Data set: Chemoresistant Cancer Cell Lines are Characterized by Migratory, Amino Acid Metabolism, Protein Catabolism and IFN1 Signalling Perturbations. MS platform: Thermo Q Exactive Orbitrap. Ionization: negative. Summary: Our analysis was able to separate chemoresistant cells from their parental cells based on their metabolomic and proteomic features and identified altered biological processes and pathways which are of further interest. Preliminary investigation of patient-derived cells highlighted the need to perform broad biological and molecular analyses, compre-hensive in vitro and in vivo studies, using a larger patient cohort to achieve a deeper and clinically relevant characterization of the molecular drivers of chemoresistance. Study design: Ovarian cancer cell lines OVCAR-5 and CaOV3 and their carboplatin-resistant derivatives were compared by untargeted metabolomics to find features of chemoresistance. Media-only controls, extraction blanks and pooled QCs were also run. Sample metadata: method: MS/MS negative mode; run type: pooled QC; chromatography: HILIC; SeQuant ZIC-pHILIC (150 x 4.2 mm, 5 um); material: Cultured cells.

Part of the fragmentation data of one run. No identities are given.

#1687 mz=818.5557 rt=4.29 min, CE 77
- [78.959, 100]
- [281.248, 24]
- [253.217, 21]
- [125.001, 11]
- [255.233, 9]
- [152.996, 5]
- [282.252, 5]
- [279.232, 4]
- [254.220, 4]
- [92.068, 4]
- [71.014, 3]
- [96.969, 3]
- [179.011, 3]
- [62.964, 2]

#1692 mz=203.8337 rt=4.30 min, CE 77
- [123.902, 100]
- [202.153, 45]
- [105.936, 21]
- [157.150, 10]
- [156.147, 8]
- [185.144, 5]
- [155.144, 5]
- [201.140, 3]
- [203.834, 3]
- [184.142, 3]
- [51.950, 1]

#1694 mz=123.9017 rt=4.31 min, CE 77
- [123.902, 100]
- [92.067, 1]
- [61.988, 1]
- [100.862, 1]
- [76.950, 1]
- [66.040, 1]
- [79.869, 1]

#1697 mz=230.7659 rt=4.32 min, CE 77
- [132.868, 100]
- [134.865, 3]
- [230.766, 1]

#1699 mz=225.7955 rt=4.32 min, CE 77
- [125.900, 100]
- [127.897, 28]
- [123.902, 26]
- [83.050, 8]
- [225.795, 6]
- [81.034, 4]
- [136.863, 2]
- [126.903, 2]
- [124.905, 2]
- [134.865, 2]
- [92.069, 1]
- [207.149, 1]

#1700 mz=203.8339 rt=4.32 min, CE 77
- [123.902, 100]
- [202.153, 36]
- [105.936, 21]
- [157.150, 9]
- [155.144, 7]
- [156.148, 6]
- [185.144, 5]
- [201.139, 3]
- [203.834, 3]
- [124.093, 2]
- [200.244, 2]
- [187.139, 1]
- [116.919, 1]
- [60.979, 1]

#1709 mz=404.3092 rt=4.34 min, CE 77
- [201.149, 100]
- [114.936, 21]
- [202.153, 17]
- [116.934, 15]
- [205.867, 10]
- [214.832, 9]
- [203.868, 6]
- [155.144, 5]
- [125.899, 5]
- [216.830, 4]
- [123.902, 3]
- [207.866, 3]
- [212.834, 3]
- [92.068, 2]

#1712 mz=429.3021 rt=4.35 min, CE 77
- [201.149, 100]
- [202.153, 15]
- [132.867, 5]
- [134.865, 5]
- [100.904, 4]
- [155.144, 4]
- [227.145, 3]
- [200.169, 3]
- [79.957, 2]
- [147.157, 2]
- [148.120, 2]

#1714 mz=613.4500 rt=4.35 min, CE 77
- [201.149, 100]
- [227.146, 52]
- [411.293, 34]
- [92.067, 18]
- [202.152, 15]
- [226.149, 10]
- [412.295, 9]
- [228.148, 7]
- [410.295, 6]
- [183.138, 6]
- [78.959, 5]
- [155.144, 3]
- [187.923, 2]
- [367.842, 2]

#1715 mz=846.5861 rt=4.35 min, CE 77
- [78.959, 100]
- [281.248, 64]
- [125.001, 14]
- [282.251, 12]
- [152.996, 6]
- [71.014, 4]
- [96.969, 3]
- [92.066, 2]
- [255.232, 2]
- [179.011, 2]
- [163.016, 1]
- [134.985, 1]
- [60.993, 1]
- [279.233, 1]

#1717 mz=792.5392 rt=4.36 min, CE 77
- [78.959, 100]
- [255.232, 16]
- [253.217, 15]
- [125.001, 8]
- [281.247, 6]
- [152.995, 4]
- [254.220, 4]
- [92.068, 4]
- [227.201, 4]
- [71.014, 3]
- [256.236, 2]
- [96.969, 2]
- [179.011, 1]
- [163.016, 1]

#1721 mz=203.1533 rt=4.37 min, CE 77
- [123.902, 100]
- [203.155, 79]
- [156.147, 54]
- [184.142, 21]
- [105.936, 20]
- [200.137, 9]
- [155.144, 9]
- [157.150, 6]
- [154.131, 3]
- [185.145, 3]

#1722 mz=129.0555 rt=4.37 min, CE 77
- [129.055, 100]
- [85.030, 12]
- [57.949, 6]

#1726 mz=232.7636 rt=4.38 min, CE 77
- [134.865, 100]
- [132.868, 70]
- [232.763, 2]
- [92.069, 2]

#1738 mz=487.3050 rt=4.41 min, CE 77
- [114.936, 100]
- [60.993, 86]
- [281.248, 57]
- [123.902, 22]
- [203.868, 22]
- [92.069, 21]
- [282.251, 17]
- [212.835, 14]
- [78.959, 14]
- [283.262, 13]
- [301.767, 11]
- [292.803, 8]
- [127.882, 7]
- [93.890, 7]

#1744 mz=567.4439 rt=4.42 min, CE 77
- [78.959, 100]
- [114.936, 92]
- [283.264, 59]
- [117.036, 46]
- [301.182, 44]
- [92.067, 43]
- [201.149, 38]
- [116.934, 31]
- [203.869, 25]
- [123.902, 17]
- [125.900, 15]
- [212.833, 15]
- [284.268, 14]
- [205.867, 12]

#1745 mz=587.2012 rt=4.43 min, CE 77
- [134.865, 100]
- [132.868, 19]
- [114.936, 10]
- [116.934, 8]
- [78.959, 6]
- [92.064, 6]
- [205.867, 4]
- [92.071, 3]
- [476.020, 2]
- [97.949, 2]
- [359.839, 2]
- [344.919, 2]
- [236.215, 2]
- [157.145, 2]

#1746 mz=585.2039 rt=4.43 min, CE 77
- [132.868, 100]
- [78.959, 55]
- [114.936, 27]
- [116.934, 14]
- [92.067, 13]
- [283.263, 9]
- [134.865, 5]
- [152.995, 5]
- [125.899, 5]
- [203.868, 5]
- [205.866, 4]
- [214.832, 3]
- [96.969, 3]
- [66.887, 3]

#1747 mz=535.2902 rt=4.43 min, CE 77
- [82.954, 100]
- [66.959, 23]
- [92.067, 6]
- [78.959, 2]
- [134.865, 1]
- [84.951, 1]

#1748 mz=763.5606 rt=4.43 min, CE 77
- [78.959, 100]
- [96.969, 4]
- [125.000, 3]
- [82.954, 2]
- [227.201, 2]
- [122.985, 2]
- [253.217, 2]
- [404.256, 2]
- [84.951, 2]
- [62.964, 2]
- [114.936, 1]

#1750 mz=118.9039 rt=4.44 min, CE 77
- [118.904, 100]
- [100.926, 50]
- [55.057, 45]

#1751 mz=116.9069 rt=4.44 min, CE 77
- [99.926, 100]
- [100.926, 11]

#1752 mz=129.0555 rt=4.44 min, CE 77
- [129.055, 100]
- [99.224, 20]
- [119.336, 19]
- [67.642, 19]
- [81.398, 18]
- [60.819, 18]
- [54.064, 17]
- [50.280, 16]

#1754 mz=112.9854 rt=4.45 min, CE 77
- [68.996, 100]
- [112.985, 4]
- [69.999, 1]

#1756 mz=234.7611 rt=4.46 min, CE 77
- [134.865, 100]
- [136.862, 52]
- [132.868, 19]
- [88.040, 4]
- [92.069, 4]
- [86.941, 2]
- [102.064, 2]
- [225.014, 2]

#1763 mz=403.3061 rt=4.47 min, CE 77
- [114.936, 100]
- [116.934, 50]
- [214.832, 38]
- [205.867, 36]
- [203.868, 24]
- [123.902, 19]
- [212.834, 19]
- [125.899, 18]
- [201.149, 15]
- [216.830, 8]
- [303.765, 7]
- [207.865, 5]
- [305.764, 5]
- [92.066, 4]

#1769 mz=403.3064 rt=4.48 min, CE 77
- [114.936, 100]
- [116.934, 43]
- [201.149, 43]
- [205.867, 33]
- [214.832, 31]
- [203.869, 24]
- [92.068, 21]
- [212.834, 20]
- [125.900, 14]
- [123.902, 12]
- [284.197, 12]
- [284.268, 12]
- [122.085, 10]
- [96.960, 8]

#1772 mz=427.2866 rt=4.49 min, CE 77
- [201.149, 100]
- [202.153, 18]
- [202.108, 8]
- [217.145, 7]
- [155.144, 5]
- [82.954, 5]
- [79.957, 5]
- [78.959, 4]
- [99.986, 4]
- [94.086, 3]

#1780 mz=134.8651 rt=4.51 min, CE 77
- [134.865, 100]
- [92.069, 2]
- [114.664, 1]
- [93.336, 1]
- [90.335, 1]
- [107.773, 1]
- [52.845, 1]
- [66.557, 1]
- [66.156, 1]
- [69.027, 1]

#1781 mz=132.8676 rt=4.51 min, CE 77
- [132.868, 100]
- [92.069, 1]
- [119.741, 1]
- [117.981, 1]

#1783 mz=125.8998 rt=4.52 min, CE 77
- [125.899, 100]
- [83.050, 1]
- [92.066, 1]
- [101.091, 1]

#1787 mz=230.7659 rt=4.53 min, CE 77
- [132.868, 100]
- [127.897, 46]
- [151.039, 18]
- [92.066, 13]
- [59.091, 8]
- [58.914, 7]

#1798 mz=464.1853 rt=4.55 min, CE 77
- [78.959, 100]
- [92.071, 59]
- [92.065, 58]
- [299.228, 27]
- [116.935, 26]
- [73.066, 26]
- [76.097, 23]

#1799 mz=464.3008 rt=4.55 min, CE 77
- [78.959, 100]
- [114.936, 75]
- [92.064, 50]
- [92.070, 49]
- [255.924, 32]
- [358.973, 28]
- [271.049, 25]
- [62.953, 24]

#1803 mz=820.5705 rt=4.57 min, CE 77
- [78.959, 100]
- [281.248, 27]
- [255.233, 27]
- [125.001, 11]
- [282.252, 7]
- [152.996, 6]
- [256.236, 4]
- [71.014, 4]
- [92.067, 3]
- [253.217, 3]
- [179.011, 2]
- [163.016, 2]
- [96.969, 2]
- [254.221, 1]

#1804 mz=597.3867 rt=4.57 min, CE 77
- [92.069, 100]
- [78.959, 59]
- [276.052, 23]
- [491.928, 23]
- [130.837, 22]
- [481.921, 21]
- [414.951, 21]
- [234.096, 20]
- [90.896, 19]

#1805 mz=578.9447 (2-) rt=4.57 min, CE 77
- [128.890, 100]
- [130.888, 75]
- [163.923, 49]
- [137.908, 31]
- [114.936, 28]
- [165.921, 24]
- [126.874, 20]
- [92.067, 18]
- [94.902, 18]
- [94.920, 17]
- [96.918, 16]
- [111.905, 14]
- [139.906, 13]
- [121.913, 13]

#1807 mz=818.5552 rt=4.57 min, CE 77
- [78.959, 100]
- [281.248, 21]
- [253.216, 21]
- [125.001, 12]
- [255.233, 10]
- [152.995, 4]
- [254.220, 4]
- [282.252, 4]
- [279.233, 4]
- [163.017, 2]
- [71.014, 2]
- [60.993, 2]
- [590.177, 1]
- [62.964, 1]

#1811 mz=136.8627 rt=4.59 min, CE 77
- [136.863, 100]
- [96.935, 1]
- [92.069, 1]

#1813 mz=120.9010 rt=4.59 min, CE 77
- [120.901, 100]
- [79.203, 42]
- [51.514, 33]

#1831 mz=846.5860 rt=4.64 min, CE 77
- [78.959, 100]
- [281.248, 59]
- [125.001, 15]
- [282.251, 11]
- [152.995, 6]
- [92.067, 4]
- [71.014, 3]
- [96.969, 2]
- [163.016, 2]
- [134.985, 2]
- [60.993, 2]
- [283.264, 2]
- [255.232, 2]
- [179.012, 1]

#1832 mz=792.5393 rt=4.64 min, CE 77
- [78.959, 100]
- [255.232, 17]
- [253.217, 16]
- [125.001, 7]
- [281.248, 6]
- [227.201, 6]
- [92.064, 6]
- [152.995, 4]
- [92.071, 4]
- [71.013, 4]
- [254.220, 3]
- [60.993, 2]
- [327.274, 2]
- [483.877, 2]

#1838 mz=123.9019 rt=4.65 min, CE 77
- [123.902, 100]
- [92.069, 1]

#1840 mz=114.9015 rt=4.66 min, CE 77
- [114.901, 100]
- [68.996, 8]
- [69.999, 6]
- [96.927, 2]
- [92.068, 1]
- [97.931, 1]

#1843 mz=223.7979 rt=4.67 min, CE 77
- [123.902, 100]
- [125.900, 98]
- [83.050, 7]
- [223.798, 5]
- [92.067, 4]
- [134.865, 2]
- [81.034, 2]
- [126.903, 2]
- [139.045, 2]
- [115.868, 1]
- [204.950, 1]
- [142.159, 1]

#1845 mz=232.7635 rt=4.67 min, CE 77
- [134.865, 100]
- [132.868, 73]
- [232.763, 2]

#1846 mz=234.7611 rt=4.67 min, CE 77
- [134.865, 100]
- [136.863, 48]
- [132.868, 17]
- [234.761, 1]

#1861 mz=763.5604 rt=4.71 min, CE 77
- [78.959, 100]
- [92.066, 6]
- [125.001, 4]
- [96.969, 3]
- [122.985, 2]
- [692.566, 1]
- [227.201, 1]
- [276.079, 1]
- [244.175, 1]
- [165.792, 1]
- [97.028, 1]
- [76.914, 1]

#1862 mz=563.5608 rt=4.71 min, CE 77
- [92.066, 100]
- [114.936, 81]
- [116.934, 41]
- [537.583, 21]
- [359.404, 19]
- [192.224, 16]
- [55.916, 14]

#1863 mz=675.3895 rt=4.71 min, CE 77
- [79.957, 100]
- [166.054, 39]
- [92.064, 4]
- [92.070, 3]
- [167.057, 2]
- [93.973, 2]
- [80.965, 2]
- [79.989, 2]
- [515.874, 2]
- [375.343, 1]
- [411.724, 1]
- [108.869, 1]

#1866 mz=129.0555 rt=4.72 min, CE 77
- [129.055, 100]
- [77.255, 33]
- [59.757, 33]
- [71.274, 33]
- [122.783, 32]
- [121.394, 29]
- [79.228, 28]
- [119.097, 28]
- [55.862, 26]

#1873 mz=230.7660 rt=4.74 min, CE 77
- [132.868, 100]
- [134.865, 2]
- [230.765, 1]

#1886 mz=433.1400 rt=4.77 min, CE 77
- [134.865, 100]
- [136.862, 59]
- [345.161, 46]
- [343.145, 41]
- [132.867, 37]
- [92.069, 31]
- [100.077, 21]
- [173.903, 17]
- [291.944, 14]
- [62.930, 13]
- [61.988, 13]
- [74.007, 11]
- [115.891, 11]
- [79.957, 10]

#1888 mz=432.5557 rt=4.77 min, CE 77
- [134.865, 100]
- [345.160, 58]
- [132.867, 45]
- [136.862, 37]
- [343.144, 30]
- [62.930, 30]
- [100.077, 26]
- [74.007, 23]
- [173.902, 18]
- [341.130, 14]
- [92.974, 9]

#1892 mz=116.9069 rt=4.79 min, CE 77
- [99.926, 100]
- [101.280, 17]
- [79.266, 14]
- [58.402, 12]
- [51.353, 12]
- [50.487, 11]

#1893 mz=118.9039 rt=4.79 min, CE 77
- [118.904, 100]
- [92.060, 37]
- [95.964, 30]

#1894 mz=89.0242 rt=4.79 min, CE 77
- [89.024, 100]
- [84.951, 3]
- [53.060, 2]

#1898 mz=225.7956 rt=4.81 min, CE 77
- [125.899, 100]
- [123.902, 26]
- [127.897, 26]
- [225.796, 7]
- [92.067, 3]
- [126.903, 3]
- [134.865, 3]
- [83.050, 2]
- [81.034, 2]
- [155.173, 1]
- [89.951, 1]
- [109.865, 1]

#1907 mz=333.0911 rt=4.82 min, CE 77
- [134.865, 100]
- [74.007, 56]
- [132.868, 44]
- [136.863, 31]
- [234.761, 14]
- [232.763, 13]
- [71.991, 10]
- [192.048, 4]
- [117.034, 2]
- [236.758, 2]
- [92.064, 1]
- [75.010, 1]

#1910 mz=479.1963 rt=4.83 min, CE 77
- [114.936, 100]
- [116.934, 78]
- [78.959, 49]
- [125.899, 29]
- [196.863, 28]
- [147.191, 25]
- [203.082, 24]
- [227.212, 23]
- [127.908, 21]

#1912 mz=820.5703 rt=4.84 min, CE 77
- [78.959, 100]
- [281.248, 28]
- [255.233, 27]
- [125.001, 13]
- [152.996, 6]
- [282.251, 5]
- [256.236, 5]
- [92.067, 3]
- [253.217, 2]
- [71.014, 2]
- [163.016, 2]
- [60.993, 2]
- [96.969, 2]
- [134.985, 2]

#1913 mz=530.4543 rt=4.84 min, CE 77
- [134.865, 100]
- [132.868, 68]
- [136.863, 28]
- [92.067, 12]
- [232.763, 5]
- [234.761, 5]
- [133.912, 2]
- [230.766, 2]
- [222.153, 2]
- [246.794, 2]

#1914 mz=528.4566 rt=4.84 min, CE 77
- [132.868, 100]
- [134.865, 81]
- [92.070, 9]
- [136.863, 7]
- [232.763, 5]
- [92.064, 4]
- [230.766, 3]
- [71.052, 3]

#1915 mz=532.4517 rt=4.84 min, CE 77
- [134.865, 100]
- [136.863, 46]
- [132.868, 46]
- [92.070, 13]
- [234.761, 9]
- [128.889, 7]
- [342.920, 5]
- [291.694, 4]
- [231.981, 4]
- [232.764, 4]
- [352.978, 4]
- [63.981, 4]

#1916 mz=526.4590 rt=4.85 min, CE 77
- [132.868, 100]
- [134.865, 35]
- [78.959, 7]
- [230.766, 6]
- [232.763, 4]
- [459.354, 4]
- [391.902, 3]
- [286.096, 3]
- [53.950, 3]
- [129.931, 3]
- [273.266, 3]

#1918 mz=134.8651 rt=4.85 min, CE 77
- [134.865, 100]
- [92.068, 1]
- [78.970, 1]

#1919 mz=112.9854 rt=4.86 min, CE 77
- [68.996, 100]
- [112.985, 3]
- [69.999, 1]

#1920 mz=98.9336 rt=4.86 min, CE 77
- [98.934, 100]
- [60.993, 8]
- [80.923, 8]
- [91.939, 2]
- [96.918, 1]
- [96.116, 1]
- [55.956, 1]
- [51.033, 1]

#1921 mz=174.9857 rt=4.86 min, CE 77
- [68.996, 100]
- [93.034, 49]
- [94.038, 47]
- [112.985, 40]
- [95.928, 24]
- [76.970, 13]
- [79.957, 11]
- [81.953, 11]
- [96.935, 10]
- [92.069, 6]
- [104.978, 6]

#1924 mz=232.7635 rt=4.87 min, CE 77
- [134.865, 100]
- [132.868, 74]
- [92.066, 2]
- [232.762, 2]
- [92.071, 1]

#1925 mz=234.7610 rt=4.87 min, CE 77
- [134.865, 100]
- [136.862, 44]
- [132.868, 16]
- [234.762, 2]
- [92.067, 1]

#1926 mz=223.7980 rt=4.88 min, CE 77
- [123.902, 100]
- [125.899, 98]
- [223.798, 8]
- [124.905, 3]
- [134.865, 2]
- [132.867, 2]
- [92.068, 1]
- [83.050, 1]
- [126.903, 1]

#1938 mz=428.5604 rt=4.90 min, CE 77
- [132.868, 100]
- [134.865, 39]
- [92.068, 19]
- [246.751, 5]
- [111.049, 5]
- [253.782, 5]
- [160.082, 5]
- [76.049, 5]
- [173.906, 4]
- [55.012, 4]

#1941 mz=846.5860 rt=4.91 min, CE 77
- [78.959, 100]
- [281.248, 58]
- [125.001, 13]
- [282.252, 10]
- [152.996, 7]
- [71.014, 5]
- [92.069, 4]
- [96.969, 3]
- [179.011, 2]
- [163.016, 2]
- [60.993, 2]
- [279.232, 1]
- [59.014, 1]
- [122.985, 1]

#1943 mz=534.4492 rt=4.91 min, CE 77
- [134.865, 100]
- [136.863, 93]
- [82.954, 82]
- [92.069, 42]
- [132.868, 27]
- [138.860, 14]
- [66.959, 12]
- [128.889, 6]
- [413.299, 6]
- [142.024, 6]
- [80.114, 6]
- [95.952, 6]
- [56.951, 5]

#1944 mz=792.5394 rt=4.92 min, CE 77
- [78.959, 100]
- [253.217, 17]
- [255.233, 14]
- [92.070, 11]
- [125.001, 10]
- [227.200, 5]
- [92.063, 5]
- [281.247, 5]
- [256.237, 3]
- [96.970, 3]
- [152.996, 3]
- [71.014, 3]
- [138.165, 2]
- [190.070, 2]

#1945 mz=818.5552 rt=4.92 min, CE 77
- [78.959, 100]
- [281.248, 28]
- [253.217, 18]
- [125.000, 7]
- [255.233, 7]
- [152.996, 6]
- [71.014, 5]
- [254.219, 4]
- [282.253, 3]
- [279.233, 2]
- [113.143, 2]
- [624.171, 2]
- [397.261, 2]
- [95.104, 2]

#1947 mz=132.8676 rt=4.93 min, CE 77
- [132.868, 100]
- [59.948, 1]
- [109.993, 1]
- [53.037, 1]
- [109.860, 1]

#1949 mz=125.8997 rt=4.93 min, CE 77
- [125.900, 100]
- [83.050, 1]
- [87.870, 1]

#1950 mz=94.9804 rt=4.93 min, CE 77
- [76.970, 100]
- [94.980, 48]
- [75.962, 5]
- [77.969, 5]
- [59.967, 4]

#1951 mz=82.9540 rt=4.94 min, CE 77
- [82.954, 100]
- [66.959, 28]

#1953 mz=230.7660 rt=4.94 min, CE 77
- [132.868, 100]
- [134.865, 2]
- [230.767, 1]
- [92.068, 1]

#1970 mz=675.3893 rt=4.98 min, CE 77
- [79.957, 100]
- [166.054, 42]
- [92.066, 14]
- [482.042, 2]
- [451.435, 2]
- [172.982, 2]
- [105.976, 2]

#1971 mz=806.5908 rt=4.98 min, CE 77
- [78.959, 100]
- [281.247, 13]
- [92.065, 9]
- [255.232, 8]
- [405.275, 4]
- [282.250, 4]
- [71.014, 4]
- [471.054, 3]
- [347.362, 3]
- [167.883, 3]
- [318.141, 3]

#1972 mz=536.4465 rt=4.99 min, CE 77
- [82.954, 100]
- [136.863, 69]
- [134.865, 60]
- [92.067, 57]
- [84.951, 38]
- [138.859, 19]
- [66.959, 18]
- [132.867, 9]
- [68.956, 8]
- [254.321, 8]
- [53.905, 8]
- [342.995, 7]
- [423.774, 7]
- [219.991, 7]

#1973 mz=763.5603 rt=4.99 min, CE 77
- [78.959, 100]
- [96.970, 5]
- [125.000, 2]
- [62.964, 2]
- [169.969, 2]
- [407.941, 2]
- [155.195, 2]
- [345.245, 2]
- [137.934, 2]
- [54.006, 1]

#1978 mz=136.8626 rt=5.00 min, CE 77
- [136.863, 100]
- [96.936, 1]

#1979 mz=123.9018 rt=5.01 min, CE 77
- [123.902, 100]
- [92.067, 2]
- [100.919, 1]
- [56.988, 1]

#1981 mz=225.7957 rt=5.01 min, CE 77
- [125.900, 100]
- [127.897, 25]
- [123.902, 22]
- [225.795, 6]
- [126.903, 2]
- [92.066, 2]
- [134.865, 2]
- [83.050, 2]
- [136.862, 1]

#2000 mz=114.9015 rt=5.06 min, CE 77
- [114.902, 100]
- [68.996, 4]
- [69.999, 4]
- [79.957, 1]
- [90.936, 1]
- [85.061, 1]
- [71.066, 1]

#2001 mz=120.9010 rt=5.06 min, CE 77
- [120.901, 100]
- [56.861, 22]
- [119.358, 21]
- [83.054, 20]
- [110.249, 19]
- [53.679, 17]
- [50.751, 15]
